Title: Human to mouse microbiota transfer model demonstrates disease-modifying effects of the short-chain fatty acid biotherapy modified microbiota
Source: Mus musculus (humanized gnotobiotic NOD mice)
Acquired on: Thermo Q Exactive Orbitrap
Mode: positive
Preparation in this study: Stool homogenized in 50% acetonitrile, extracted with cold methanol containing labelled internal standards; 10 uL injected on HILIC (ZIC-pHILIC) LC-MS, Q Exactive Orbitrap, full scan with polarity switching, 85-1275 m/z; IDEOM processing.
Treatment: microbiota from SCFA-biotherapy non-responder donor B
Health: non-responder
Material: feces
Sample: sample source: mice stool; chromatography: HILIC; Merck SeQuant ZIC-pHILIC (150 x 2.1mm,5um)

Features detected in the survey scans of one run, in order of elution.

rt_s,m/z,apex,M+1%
470,279.1343,2.9e6,-
470,302.1228,2.6e6,-
470,412.1603,2.1e6,-
470,293.1133,1.6e6,-
470,437.1930,1.3e6,-
470,226.1298,1.3e6,-
471,234.0878,5.5e6,-
471,166.0867,4.2e6,-
471,362.1237,3.3e6,-
471,346.1497,2.9e6,-
471,628.1873,2.4e6,-
471,421.2093,2.4e6,-
471,283.1287,2.1e6,-
471,316.1904,1.8e6,-
471,180.1023,1.4e6,-
471,293.1497,1.4e6,-
471,507.1994,1.3e6,-
471,268.0816,1.2e6,-
472,276.1231,2.2e6,-
472,354.1183,1.4e6,-
472,405.1658,1.3e6,-
472,394.1974,1.1e6,-
473,151.0618,4.7e6,-
473,497.1785,1.2e6,-
474,235.0606,2.2e6,-
474,333.1576,2.1e6,-
474,248.1496,1.9e6,-
474,335.1361,1.5e6,-
474,369.1304,1.3e6,-
475,260.0922,3.4e6,-
475,198.0877,3.4e6,-
475,324.1077,2.4e6,-
475,208.1337,1.7e6,-
475,210.0877,1.2e6,-
475,345.1661,1.1e6,-
476,236.1034,5.1e6,-
476,213.0875,4.2e6,20
476,463.1242,3.0e6,-
476,214.0714,2.8e6,-
476,374.1440,2.4e6,-
476,349.1402,2.0e6,-
476,190.0868,1.9e6,-
476,173.0925,1.8e6,-
476,659.2020,1.3e6,-
476,207.0659,1.1e6,-
477,238.1442,5.2e6,-
477,369.1768,1.4e6,-
477,373.1739,1.1e6,-
478,128.0709,3.3e6,-
478,245.1028,2.8e6,-
479,293.0637,4.9e6,-
479,318.1551,3.3e6,-
479,269.1625,3.0e6,-
479,452.1638,2.1e6,-
479,227.0929,1.8e6,-
479,130.0866,1.6e6,-
479,301.0871,1.2e6,-
479,223.0605,1.2e6,-
479,507.3111,1.1e6,-
479,371.1591,1.1e6,-
480,318.0975,3.9e6,-
480,237.0870,3.5e6,-
480,349.1600,1.6e6,-
480,180.0883,1.4e6,-
480,329.1711,1.3e6,-
480,316.1535,1.2e6,-
480,189.0876,2.7e6,-
480,414.1395,2.6e6,-
480,134.0814,1.7e6,-
481,194.1182,3.1e6,-
481,335.1608,3.0e6,-
481,371.1978,2.2e6,-
481,118.0653,1.5e6,-
481,311.0747,1.4e6,-
481,347.1243,1.3e6,-
482,260.1611,4.6e6,-
482,210.0767,4.5e6,-
482,268.1043,3.4e6,-
482,175.0589,2.4e6,-
482,315.1550,2.2e6,-
482,209.0926,1.5e6,-
482,169.0765,1.2e6,-
482,211.1185,1.1e6,-
482,148.0972,1.1e6,-
483,418.1617,4.7e6,-
483,111.0440,4.1e6,-
483,217.0711,1.9e6,-
483,192.0478,1.8e6,-
483,484.1221,1.7e6,-
483,298.1430,1.5e6,-
483,405.1062,1.4e6,-
484,128.0495,3.5e6,-
484,265.1184,3.2e6,-
484,303.2283,2.2e6,-
484,140.0709,1.9e6,-
484,246.0873,1.4e6,-
484,132.0446,1.1e6,-
485,314.1593,3.1e6,-
485,291.1343,2.6e6,-
485,289.1486,1.5e6,-
485,286.1769,1.2e6,-
485,362.1441,1.2e6,-
485,465.1888,1.1e6,-
486,228.1235,5.1e6,-
486,616.1872,3.5e6,-
486,233.1025,2.0e6,-
486,294.1187,1.7e6,-
486,171.0850,1.5e6,-
486,440.1449,1.5e6,-
486,290.1722,1.3e6,-
486,518.2609,1.3e6,-
486,187.0720,1.2e6,-
486,701.4940,1.1e6,-
486,364.2233,1.1e6,-
487,150.0917,5.5e6,-
487,223.1082,5.1e6,-
487,240.0872,3.6e6,-
487,228.1077,3.4e6,-
487,306.1559,3.1e6,-
487,164.1075,2.3e6,-
487,340.1586,1.3e6,-
487,314.1411,1.2e6,-
487,419.1650,1.1e6,-
488,377.1708,4.3e6,-
488,269.1492,2.9e6,-
488,168.0660,2.3e6,-
488,521.3075,2.3e6,52
488,343.1568,2.2e6,-
488,228.1347,1.9e6,-
488,617.4061,1.9e6,-
488,376.1951,1.5e6,-
488,168.1024,1.2e6,-
488,639.3238,1.2e6,-
488,309.0966,1.1e6,-
489,259.0760,1.5e6,-
489,298.1650,1.4e6,-
489,287.1247,1.3e6,-
489,389.1693,1.2e6,-
489,247.1290,1.1e6,-
489,183.0770,1.1e6,-
490,396.2247,1.8e6,-
490,257.1017,1.8e6,-
491,226.0712,5.2e6,-
491,407.2656,2.3e6,-
491,335.1730,1.9e6,-
491,377.1453,1.6e6,-
491,345.1662,1.2e6,-
492,228.0982,3.8e6,-
492,221.0950,2.1e6,-
492,260.0783,1.5e6,-
492,263.1391,1.1e6,-
492,217.1186,1.1e6,-
493,313.1188,4.7e6,-
493,224.1398,4.4e6,-
493,241.1180,3.5e6,-
493,211.1082,2.3e6,-
493,259.1657,2.1e6,-
493,322.2131,1.9e6,-
493,225.0874,1.5e6,-
493,202.0870,1.4e6,-
494,453.1958,1.4e6,-
495,185.0927,3.6e6,-
495,176.0558,1.3e6,-
495,273.1093,1.2e6,-
496,220.0982,2.1e6,-
496,330.1682,1.7e6,-
496,301.1764,1.4e6,-
497,184.1087,1.6e6,-
497,423.1763,1.4e6,-
497,253.1529,1.3e6,-
497,285.0955,1.3e6,-
497,317.1364,1.1e6,-
498,133.0974,3.1e6,-
498,222.0987,1.7e6,-
498,437.3016,1.1e6,-
498,159.0656,1.1e6,-
498,254.1138,1.1e6,-
499,278.1606,3.2e6,-
499,352.1996,2.5e6,-
499,180.0860,1.6e6,-
499,307.2020,1.4e6,-
499,295.1507,1.4e6,-
499,151.0395,1.1e6,-
499,258.0795,1.1e6,-
499,342.1195,2.4e6,-
499,467.2056,1.2e6,-
500,402.1757,1.3e6,-
501,311.1034,4.3e6,-
501,218.0929,3.0e6,-
501,200.1035,2.1e6,-
501,506.3025,1.8e6,-
501,598.1774,1.4e6,-
501,323.1795,1.1e6,-
502,298.1414,1.9e6,-
502,217.1078,1.1e6,-
502,411.1776,1.1e6,-
503,373.2815,4.0e6,27
503,280.1403,2.6e6,-
503,182.1181,1.9e6,-
503,187.0607,1.4e6,-
503,377.1931,1.2e6,-
504,276.1448,4.3e6,-
504,157.0864,1.7e6,-
504,365.1358,1.2e6,-
504,408.2138,1.1e6,-
505,282.1333,5.0e6,-
505,284.1121,4.5e6,-
505,300.1065,3.7e6,-
505,289.1396,2.8e6,-
505,274.1409,2.6e6,-
505,319.2022,1.4e6,-
505,124.0430,1.3e6,-
505,187.1448,1.2e6,-
505,112.0759,1.1e6,-
506,505.2955,5.3e6,-
506,226.0828,4.2e6,-
506,240.1347,1.3e6,-
506,195.0857,1.2e6,-
506,367.1510,1.2e6,-
507,268.1537,3.1e6,-
507,308.1354,3.0e6,-
507,401.2876,2.8e6,-
507,159.0849,2.4e6,-
507,319.1498,1.7e6,-
507,373.2335,1.3e6,-
508,282.1197,2.4e6,-
508,395.2024,1.6e6,-
508,310.2131,1.5e6,-
508,181.0866,1.2e6,-
509,328.1380,4.5e6,-
509,401.1162,3.3e6,-
509,238.0828,2.5e6,-
509,388.1598,2.1e6,-
509,222.0879,4.1e6,-
509,256.0646,2.1e6,-
509,331.1294,1.8e6,-
509,332.1977,1.5e6,-
509,417.2715,1.1e6,-
510,292.1182,5.5e6,19
510,152.0709,4.1e6,-
510,310.0900,3.5e6,-
510,324.1588,3.1e6,-
510,341.1340,1.9e6,-
510,201.1479,1.7e6,-
510,453.2345,1.5e6,-
510,407.1836,1.2e6,-
510,366.1322,1.1e6,-
510,154.0867,1.1e6,-
510,433.1341,1.1e6,-
510,401.1690,1.1e6,-
511,251.1026,5.1e6,-
511,366.1546,2.7e6,-
511,166.0504,1.8e6,-
511,255.0977,1.5e6,-
511,335.1605,1.3e6,-
511,387.1556,1.1e6,-
511,402.1766,1.1e6,-
512,258.1089,2.4e6,-
512,334.1496,2.3e6,-
513,397.1724,1.7e6,-
513,290.1371,1.4e6,-
513,358.1090,1.4e6,-
513,351.1765,1.3e6,-
513,205.1271,1.1e6,-
514,250.0937,2.3e6,-
514,289.1185,2.2e6,-
514,390.1767,1.2e6,-
515,191.0539,1.7e6,-
515,429.1654,1.1e6,-
515,587.3172,1.1e6,-
516,214.1193,4.6e6,-
516,268.1298,3.2e6,-
516,315.1713,1.7e6,-
516,265.1386,1.4e6,-
516,406.1704,1.3e6,-
516,303.1351,1.2e6,-
517,134.0814,3.8e6,-
517,308.1619,2.4e6,-
517,357.1654,1.8e6,-
517,381.1384,1.4e6,-
518,396.1668,1.3e6,-
518,284.1619,1.1e6,-
518,243.1067,1.1e6,-
518,411.1786,1.1e6,-
519,289.0925,4.5e6,-
519,170.0926,3.4e6,-
519,353.1704,2.8e6,-
519,188.0382,2.3e6,-
519,361.1703,1.7e6,-
519,245.1226,1.2e6,-
519,338.1828,1.2e6,-
519,309.1087,1.2e6,-
519,365.1355,1.1e6,-
519,320.1331,3.6e6,-
519,300.1927,1.1e6,-
519,352.1591,1.1e6,-
520,158.0922,3.9e6,-
520,218.0487,1.7e6,-
520,415.1737,1.3e6,-
520,372.1653,1.1e6,-
521,216.0983,5.0e6,-
521,220.1184,4.9e6,-
521,284.1488,4.7e6,-
521,325.1760,4.6e6,-
521,98.0601,4.3e6,-
521,236.1285,2.6e6,-
521,184.0611,2.5e6,-
521,335.1242,1.7e6,-
521,129.0549,1.6e6,-
521,250.1186,1.5e6,-
521,380.1555,1.4e6,-
521,201.0959,1.4e6,-
521,238.1288,1.4e6,-
521,164.0922,1.3e6,-
521,197.1290,1.3e6,-
521,183.0658,1.2e6,-
521,383.1457,1.2e6,-
521,168.1024,1.1e6,-
522,344.1980,2.2e6,-
522,336.1286,1.2e6,-
523,280.1549,2.2e6,-
523,203.0922,1.9e6,-
523,313.1767,1.2e6,-
524,314.0922,1.1e6,-
525,286.1417,3.8e6,-
525,216.0697,2.2e6,-
525,324.1278,2.0e6,-
525,196.1080,1.4e6,-
525,504.2816,1.2e6,-
525,449.1934,1.2e6,-
526,362.1819,4.3e6,-
526,327.1537,3.4e6,-
526,246.1454,3.2e6,-
526,268.1044,1.7e6,-
526,346.1774,1.2e6,-
527,215.1395,2.9e6,-
527,356.1330,2.2e6,-
527,317.0809,2.2e6,-
527,118.0865,1.6e6,-
527,344.1476,1.5e6,-
527,437.1932,1.4e6,-
527,294.1196,1.1e6,-
528,503.2798,4.1e6,-
528,410.1296,2.7e6,-
528,382.1139,2.6e6,-
528,448.2175,2.1e6,-
528,139.0393,1.3e6,-
528,360.1291,1.2e6,-
528,207.0659,1.1e6,-
528,341.1345,1.1e6,-
528,222.0981,1.1e6,-
528,237.0969,1.1e6,-
529,281.0773,3.5e6,-
529,229.0982,2.9e6,-
529,298.1416,1.4e6,-
529,278.1251,4.0e6,-
529,273.1175,2.8e6,-
529,126.0916,1.9e6,-
529,276.0879,1.7e6,-
529,465.2716,1.6e6,-
529,283.1655,1.3e6,-
530,202.1080,5.2e6,-
530,465.1896,1.1e6,-
531,225.1237,5.4e6,-
531,252.1437,2.3e6,-
531,167.0456,2.1e6,-
531,204.0443,1.8e6,-
531,199.0802,1.1e6,-
532,435.2361,3.1e6,-
532,244.0985,1.6e6,-
532,319.1664,1.2e6,-
533,343.1517,3.1e6,-
533,330.1181,3.1e6,-
533,301.1391,3.1e6,-
533,288.1241,2.5e6,-
533,283.0796,1.8e6,-
533,152.0822,1.3e6,-
533,255.1076,1.3e6,-
533,320.1134,1.3e6,-
534,198.1067,3.6e6,-
534,156.0771,1.8e6,-
535,238.0938,2.8e6,-
535,399.1778,2.0e6,-
535,214.0710,1.8e6,-
535,407.1928,1.7e6,-
535,318.0981,1.6e6,-
535,245.1502,1.1e6,-
536,254.1242,3.7e6,-
536,180.0772,2.5e6,-
536,209.1024,2.5e6,-
536,136.0760,2.1e6,-
536,110.0714,1.8e6,-
536,123.0444,1.1e6,-
537,300.1209,3.6e6,25
537,279.0959,1.9e6,-
537,199.1084,1.3e6,-
537,322.1281,1.3e6,-
537,380.1824,1.2e6,-
537,516.2787,1.2e6,-
537,191.1113,1.1e6,-
